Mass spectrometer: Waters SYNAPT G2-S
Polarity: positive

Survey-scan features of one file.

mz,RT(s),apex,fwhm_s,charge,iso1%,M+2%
770.6009,24,1.8e5,8,1,37,-
668.6174,24,1.7e5,7,1,42,17
818.6034,24,1.7e5,8,1,53,-
820.6182,24,1.6e5,8,1,48,-
744.5535,24,1.5e5,8,1,48,-
748.5262,24,1.5e5,8,1,50,-
766.5728,24,1.5e5,8,1,48,-
812.6119,24,1.4e5,8,1,41,-
836.6122,24,1.3e5,8,1,43,-
744.5888,24,1.3e5,8,1,46,-
772.5844,24,1.3e5,8,1,50,-
724.5260,24,1.3e5,8,1,50,-
768.5496,24,1.2e5,8,1,49,-
720.5867,24,1.2e5,8,1,40,13
814.6292,24,1.1e5,8,1,49,19
663.4529,24,1.1e5,8,1,51,17
830.5661,24,1.0e5,9,1,55,-
766.5361,24,1.0e5,9,1,53,-
756.5508,24,9.4e4,9,1,50,-
694.6329,24,8.6e4,7,1,45,-
726.5402,24,8.3e4,9,1,45,27
776.5567,24,8.3e4,8,1,54,-
854.5668,24,8.2e4,9,1,58,-
792.5489,24,8.2e4,8,1,55,-
685.4347,24,8.2e4,8,1,49,14
856.5813,24,8.1e4,9,1,55,-
772.6210,24,8.1e4,8,1,47,-
774.5985,24,8.0e4,8,1,48,-
718.5354,24,7.9e4,8,1,58,-
804.5519,24,7.8e4,9,1,54,-
790.5723,24,7.7e4,9,1,49,-
794.5627,24,7.4e4,8,1,49,-
778.5716,24,7.1e4,8,1,53,-
822.6323,24,6.7e4,8,1,44,-
816.5853,24,6.5e4,10,1,55,-
774.5412,24,6.4e4,8,1,57,-
130.1593,24,6.3e4,10,-,-,-
790.5353,24,6.0e4,8,1,56,-
800.6150,24,5.8e4,8,1,51,27
666.6020,24,5.7e4,7,1,47,-
640.5861,24,5.6e4,7,1,44,-
754.5725,24,5.5e4,8,1,43,-
692.5569,24,4.6e4,8,1,44,-
740.5217,24,4.6e4,9,1,50,-
522.5964,24,4.4e4,7,1,40,-
399.7690,24,4.0e4,15,2,50,-
828.5503,24,4.0e4,12,1,61,-
505.4114,24,4.0e4,9,1,36,-
764.5219,24,3.8e4,8,1,66,-
796.5756,24,3.8e4,8,1,49,-
603.5328,24,3.7e4,10,1,45,-
696.6461,24,3.7e4,7,1,42,-
814.5708,24,3.5e4,12,1,62,-
742.5356,24,3.4e4,9,1,60,-
772.5239,24,3.2e4,9,1,59,-
860.6123,24,3.1e4,8,1,60,-
774.6356,24,3.1e4,9,1,47,-
880.5821,24,3.0e4,8,1,63,-
798.5980,24,3.0e4,8,1,53,-
722.5112,24,3.0e4,8,-,-,-
742.5727,24,2.8e4,9,1,49,-
716.5586,24,2.8e4,8,1,55,-
878.5679,24,2.7e4,11,1,64,-
449.3750,24,2.7e4,8,-,-,-
692.6173,24,2.6e4,7,1,52,-
885.3663,24,2.5e4,10,1,58,-
478.3278,24,2.4e4,15,1,43,-
882.5963,24,2.4e4,7,1,61,-
822.5953,24,2.3e4,8,1,64,-
704.5598,24,2.3e4,8,1,50,-
591.4946,24,2.2e4,12,-,-,-
643.5257,24,2.2e4,13,1,52,-
575.5022,24,2.1e4,10,-,-,-
740.5570,24,2.1e4,12,1,54,-
651.5308,24,2.1e4,10,-,-,-
764.5608,24,2.1e4,8,1,64,-
311.2943,24,2.1e4,8,-,-,-
283.2631,24,2.0e4,10,-,-,-
788.5564,24,2.0e4,10,-,-,-
702.5415,24,2.0e4,9,-,-,-
654.6017,24,2.0e4,5,-,-,-
682.6328,24,1.9e4,4,-,-,-
439.2024,24,1.9e4,6,-,-,-
788.5187,24,1.8e4,9,-,-,-
840.5862,24,1.8e4,10,1,67,-
364.2606,24,1.7e4,8,-,-,-
605.5476,24,1.7e4,8,-,-,-
852.5531,24,1.7e4,12,-,-,-
690.5416,24,1.7e4,7,-,-,-
802.5362,24,1.7e4,11,-,-,-
691.5109,24,1.7e4,9,-,-,-
520.5078,24,1.6e4,10,-,-,-
523.4709,24,1.6e4,9,-,-,-
409.3822,24,1.6e4,8,-,-,-
738.5053,24,1.6e4,8,-,-,-
842.6018,24,1.5e4,11,1,67,-
799.5430,24,1.5e4,12,-,-,-
609.5225,24,1.4e4,7,-,-,-
693.5258,24,1.3e4,8,-,-,-
730.5763,24,1.3e4,8,-,-,-
